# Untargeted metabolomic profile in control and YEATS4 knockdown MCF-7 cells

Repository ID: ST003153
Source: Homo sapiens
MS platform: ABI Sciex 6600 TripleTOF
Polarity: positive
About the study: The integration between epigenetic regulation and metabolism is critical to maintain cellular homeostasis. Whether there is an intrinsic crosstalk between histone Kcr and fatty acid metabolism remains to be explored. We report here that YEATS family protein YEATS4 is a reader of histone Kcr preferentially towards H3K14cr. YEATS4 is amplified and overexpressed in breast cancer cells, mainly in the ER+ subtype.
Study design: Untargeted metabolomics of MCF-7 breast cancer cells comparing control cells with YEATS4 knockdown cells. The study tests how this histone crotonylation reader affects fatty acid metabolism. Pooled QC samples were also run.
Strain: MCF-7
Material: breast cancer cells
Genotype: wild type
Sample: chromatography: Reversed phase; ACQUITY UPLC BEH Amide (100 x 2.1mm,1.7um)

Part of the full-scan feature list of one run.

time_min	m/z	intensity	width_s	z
7.91	625.013	2.0e3	2	-
7.91	629.178	1.9e3	4	-
7.92	537.121	1.3e4	4	2
7.92	1157.414	5.5e3	2	-
7.92	509.023	2.7e3	6	-
7.92	388.131	2.4e3	4	-
7.92	775.253	1.8e3	6	-
7.93	322.092	3.2e3	9	-
7.93	563.851	2.8e3	4	-
7.93	665.154	2.7e3	6	1
7.93	959.983	2.1e3	3	-
7.94	332.574	2.0e3	16	-
7.95	666.873	1.1e4	3	-
7.95	638.340	1.1e4	3	-
7.95	896.490	4.0e3	4	-
7.95	179.054	3.8e3	28	-
7.95	742.229	3.6e3	3	-
7.95	665.146	3.2e3	12	-
7.95	612.148	2.7e3	3	-
7.95	196.958	1.3e3	20	-
7.96	136.935	3.1e3	12	-
7.96	927.506	2.7e3	3	-
7.96	927.383	2.6e3	3	-
7.96	308.595	2.5e3	4	-
7.96	797.639	1.9e3	3	-
7.96	417.990	1.6e3	11	-
7.96	152.061	1.6e3	6	-
7.96	112.053	1.3e3	11	-
7.96	430.061	1.3e3	8	-
7.97	526.685	6.9e3	3	-
7.97	180.092	4.6e3	3	-
7.97	310.100	2.3e3	16	-
7.97	992.406	1.8e3	3	1
7.97	611.129	1.4e3	6	-
7.98	925.272	4.3e3	4	-
7.98	924.869	3.8e3	3	-
7.98	797.838	3.7e3	3	-
7.98	925.475	3.6e3	3	-
7.98	925.683	1.6e3	3	-
7.98	699.416	1.4e3	9	1
7.98	932.844	1.4e3	3	-
7.99	1110.194	1.1e4	4	-
7.99	1110.618	9.8e3	4	-
7.99	1110.774	4.9e3	4	-
7.99	932.172	3.8e3	3	-
7.99	925.079	3.6e3	4	-
7.99	1109.902	3.4e3	3	1
7.99	771.066	2.8e3	3	-
7.99	978.400	2.6e3	3	-
7.99	775.244	2.3e3	4	-
7.99	244.048	2.1e3	14	-
7.99	349.090	2.1e3	3	-
7.99	917.239	1.6e3	4	-
7.99	888.163	1.5e3	4	-
7.99	770.896	1.5e3	4	-
7.99	233.068	1.3e3	15	-
7.99	873.807	1.3e3	4	-
8.00	1110.332	1.4e4	2	-
8.00	1110.476	1.3e4	3	-
8.00	777.536	1.2e4	4	-
8.00	972.167	1.1e4	3	-
8.00	1110.056	7.9e3	3	-
8.00	1113.628	7.0e3	4	-
8.00	974.408	6.4e3	5	-
8.00	974.163	4.7e3	3	2
8.00	998.874	4.5e3	4	-
8.00	706.943	4.3e3	5	-
8.00	484.996	4.0e3	14	-
8.00	1113.188	3.5e3	3	-
8.00	974.791	3.4e3	3	-
8.00	1113.762	2.8e3	3	-
8.00	342.033	2.6e3	14	-
8.00	245.066	2.4e3	30	-
8.00	974.043	2.2e3	4	-
8.00	977.410	2.0e3	6	-
8.00	707.131	1.9e3	4	-
8.00	672.702	1.9e3	4	-
8.00	1114.056	1.6e3	3	-
8.00	558.313	1.3e3	3	-
8.01	264.058	1.0e4	19	-
8.01	971.301	7.5e3	4	-
8.01	701.419	7.2e3	6	-
8.01	1018.297	5.2e3	4	-
8.01	1036.557	4.7e3	2	3
8.01	974.549	4.5e3	4	-
8.01	1018.541	3.9e3	4	-
8.01	526.316	3.7e3	3	-
8.01	702.086	3.1e3	2	-
8.01	999.210	2.8e3	3	-
8.01	698.418	2.6e3	12	1
8.01	84.046	2.4e3	4	-
8.01	977.164	2.1e3	3	-
8.01	341.041	1.6e3	9	-
8.01	266.071	1.6e3	9	-
8.01	629.185	1.4e3	3	-
8.02	681.623	1.0e4	3	-
8.02	681.872	1.0e4	3	-
8.02	908.162	4.1e3	3	3
8.02	909.165	2.7e3	2	-
8.02	717.735	2.2e3	3	-
8.02	901.152	1.6e3	4	-
8.02	118.924	1.5e3	9	-
8.02	234.913	1.4e3	7	-
8.02	516.337	1.3e3	6	-
8.02	308.601	1.3e3	4	-
8.03	953.501	5.9e3	2	2
8.03	444.049	3.3e3	16	-
8.03	530.003	3.1e3	14	-
8.03	502.019	2.9e3	8	-
8.03	550.149	1.9e3	8	-
8.03	234.917	1.6e3	14	-
8.03	474.070	1.6e3	14	-
8.04	953.748	8.5e3	3	2
8.04	258.120	8.1e3	41	-
8.04	870.346	2.0e3	4	-
8.04	289.060	1.7e3	8	-
8.04	349.085	1.7e3	3	1
8.04	469.089	1.6e3	28	-
8.05	991.270	5.6e3	3	-
8.05	991.030	4.7e3	4	-
8.05	1037.796	3.7e3	3	-
8.05	459.638	3.3e3	3	2
8.05	345.094	2.6e3	21	-
8.05	892.331	2.3e3	4	-
8.05	1038.050	1.8e3	3	-
8.05	1002.367	1.6e3	4	-
8.05	835.476	1.4e3	5	-
8.05	280.108	1.3e3	11	-
8.06	340.041	6.8e3	18	-
8.06	846.347	1.9e3	4	-
8.08	225.215	4.1e3	110	1
8.08	268.115	3.5e3	3	-
8.08	233.645	3.2e3	4	-
8.08	851.302	1.8e3	4	-
8.08	1002.572	1.8e3	4	-
8.08	918.264	1.4e3	6	1
8.08	322.086	1.3e3	4	-
8.09	399.157	7.7e3	11	-
8.09	351.253	4.9e3	4	-
8.09	240.179	4.5e3	6	-
8.09	369.266	3.3e3	4	1
8.09	306.232	3.2e3	3	-
8.09	258.673	2.8e3	7	-
8.09	334.226	2.4e3	4	-
8.09	241.912	2.3e3	5	-
8.09	227.124	2.2e3	3	-
8.09	176.968	1.8e3	14	-
8.10	712.386	3.5e3	3	-
8.10	706.400	3.3e3	2	-
8.10	158.955	2.6e3	17	-
8.10	250.105	2.4e3	9	-
8.10	136.935	2.4e3	22	-
8.10	878.700	2.0e3	4	-
8.10	404.041	2.0e3	8	-
8.10	329.019	1.7e3	22	-
8.10	398.240	1.6e3	3	-
8.11	1054.433	6.3e3	4	-
8.11	1057.096	5.5e3	3	1
8.11	1057.580	5.0e3	6	2
8.11	1129.829	4.4e3	3	-
8.11	1057.441	3.7e3	5	-
8.11	878.526	2.8e3	4	3
8.11	990.400	1.6e3	4	-
8.12	717.644	1.1e4	3	2
8.12	574.517	1.1e4	3	-
8.12	956.528	8.8e3	3	3
8.12	574.719	8.3e3	3	-
8.12	957.857	2.7e3	3	-
8.12	1054.034	2.5e3	10	-
8.12	575.117	2.2e3	3	-
8.12	992.278	1.8e3	4	-
8.13	1051.672	6.8e3	3	-
8.13	1120.314	4.4e3	4	-
8.13	703.044	1.6e3	3	-
8.14	795.476	1.5e3	10	1
8.15	480.796	1.3e4	3	2
8.15	1057.822	5.2e3	6	-
8.15	628.357	2.5e3	3	-
8.15	330.086	2.2e3	20	-
8.15	590.341	1.9e3	3	-
8.16	1057.697	3.6e3	4	-
8.16	1058.074	2.4e3	3	-
8.16	628.104	2.1e3	3	2
8.16	1058.326	1.7e3	3	-
8.16	837.801	1.4e3	3	-
8.17	587.477	5.8e3	3	-
8.17	587.333	3.9e3	3	-
8.17	1057.951	3.8e3	3	-
8.17	587.618	3.0e3	3	-
8.17	594.135	1.5e3	4	-
8.17	610.207	1.3e3	17	-
8.18	706.114	7.8e3	3	-
8.18	617.973	6.9e3	4	-
8.18	823.637	6.8e3	4	-
8.18	618.097	6.8e3	3	-
8.18	706.259	6.5e3	4	-
8.18	685.053	6.1e3	4	3
8.18	823.464	6.0e3	3	3
8.18	617.853	5.8e3	3	-
8.18	705.969	5.6e3	4	-
